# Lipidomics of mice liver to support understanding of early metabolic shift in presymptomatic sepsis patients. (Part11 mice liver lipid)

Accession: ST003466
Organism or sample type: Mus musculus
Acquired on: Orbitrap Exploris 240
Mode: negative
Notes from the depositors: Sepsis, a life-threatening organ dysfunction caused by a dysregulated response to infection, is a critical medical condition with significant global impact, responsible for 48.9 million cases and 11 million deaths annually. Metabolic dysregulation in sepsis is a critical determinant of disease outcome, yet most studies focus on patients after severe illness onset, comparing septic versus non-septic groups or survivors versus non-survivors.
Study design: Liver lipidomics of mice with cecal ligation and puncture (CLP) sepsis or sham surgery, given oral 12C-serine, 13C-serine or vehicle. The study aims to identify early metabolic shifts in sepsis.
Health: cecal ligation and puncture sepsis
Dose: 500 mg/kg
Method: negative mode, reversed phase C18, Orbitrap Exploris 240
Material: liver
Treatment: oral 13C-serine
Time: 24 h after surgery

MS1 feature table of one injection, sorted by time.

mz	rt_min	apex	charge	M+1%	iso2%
1091.221	13.93	1.3e5	1	97	-
1169.239	13.93	1.3e5	-	-	-
1367.258	13.93	1.2e5	1	124	-
1346.221	13.93	1.1e5	1	99	-
224.028	13.93	1.1e5	-	-	-
203.074	13.93	1.0e5	-	-	-
1291.275	13.93	1.0e5	1	83	88
1151.188	13.93	8.0e4	1	109	-
734.828	13.93	6.9e4	-	-	-
1025.161	13.94	2.4e5	1	92	94
240.059	13.94	1.4e5	-	-	-
1361.289	13.94	1.3e5	1	109	-
241.056	13.94	1.1e5	-	-	-
225.025	13.94	1.1e5	-	-	-
1153.186	13.94	1.1e5	1	94	64
1359.301	13.94	1.1e5	1	87	-
567.088	13.94	1.0e5	-	-	-
1386.263	13.94	9.3e4	-	-	-
1231.206	13.94	8.4e4	1	88	-
1351.175	13.94	8.1e4	1	101	84
387.097	13.94	7.1e4	-	-	-
1049.639	13.94	6.7e4	-	-	-
1388.262	13.94	6.5e4	-	-	-
1375.186	13.94	6.5e4	-	-	-
903.634	13.94	6.0e4	-	-	-
975.632	13.94	5.9e4	-	-	-
913.662	13.96	3.0e5	1	65	25
981.649	13.96	1.7e5	1	68	-
723.593	13.96	1.2e5	-	-	-
566.835	13.96	6.6e4	-	-	-
462.879	13.96	6.2e4	-	-	-
508.876	13.97	1.8e5	-	-	-
1203.179	13.98	6.3e4	1	91	98
1194.160	13.99	8.5e4	1	92	83
1055.245	14.03	3.1e5	1	78	82
667.608	14.03	1.5e5	-	-	-
1086.130	14.03	1.4e5	1	89	65
1085.128	14.03	1.2e5	-	-	-
668.611	14.03	1.0e5	1	36	-
1158.169	14.03	9.5e4	1	96	59
658.580	14.03	9.0e4	1	45	-
461.117	14.03	8.4e4	1	41	-
1157.169	14.03	7.9e4	-	-	-
666.604	14.04	2.0e5	-	-	-
1169.237	14.04	1.3e5	1	101	103
1093.220	14.04	1.3e5	1	67	-
657.579	14.04	1.2e5	-	-	-
656.576	14.04	1.0e5	-	-	-
683.595	14.04	9.6e4	1	67	62
654.580	14.04	7.3e4	1	46	-
734.592	14.04	7.2e4	1	74	-
640.589	14.04	6.5e4	1	55	-
1126.211	14.04	6.2e4	1	90	52
637.589	14.05	1.2e5	1	40	-
627.560	14.05	7.2e4	1	38	-
720.371	14.09	1.4e5	1	34	-
710.632	14.10	8.6e4	1	46	29
700.602	14.10	6.6e4	1	70	49
691.581	14.11	2.5e5	1	45	19
746.591	14.11	2.3e5	1	63	17
792.581	14.11	1.0e5	1	59	-
682.590	14.11	8.0e4	-	-	-
709.610	14.11	6.2e4	-	-	-
1025.161	14.12	2.2e5	1	94	89
692.620	14.12	1.4e5	1	68	40
1118.212	14.12	1.2e5	1	67	-
652.589	14.13	3.2e5	1	53	-
642.560	14.13	1.8e5	1	48	42
665.566	14.13	1.0e5	1	38	-
720.575	14.13	8.1e4	1	57	-
1140.243	14.13	8.0e4	1	96	44
1139.242	14.13	6.2e4	-	-	-
842.671	14.14	8.3e4	1	62	-
1087.127	14.15	9.9e4	1	79	-
1086.129	14.15	8.7e4	-	-	-
1205.260	14.16	7.0e4	-	-	-
1207.261	14.18	8.7e4	1	58	37
1425.190	14.20	7.0e4	1	75	-
370.886	14.20	6.8e4	-	-	-
1402.185	14.21	3.3e5	1	107	83
1411.215	14.21	2.5e5	1	109	96
1400.186	14.21	2.1e5	1	87	-
1335.306	14.21	1.7e5	1	99	84
1410.215	14.21	1.6e5	-	-	-
297.047	14.21	1.4e5	-	-	-
1334.306	14.21	1.1e5	-	-	-
224.028	14.21	1.1e5	-	-	-
387.097	14.21	9.9e4	-	-	-
203.074	14.21	7.2e4	-	-	-
240.059	14.21	6.0e4	-	-	-
1435.310	14.22	1.4e5	1	90	88
989.648	14.22	1.3e5	1	46	-
1057.637	14.22	1.0e5	1	47	30
1347.322	14.22	9.4e4	1	108	-
225.025	14.22	8.7e4	-	-	-
1125.622	14.22	8.0e4	1	61	-
1366.295	14.22	7.9e4	1	76	-
308.917	14.22	7.8e4	-	-	-
1441.275	14.22	7.5e4	1	132	-
1420.241	14.22	7.5e4	1	85	105
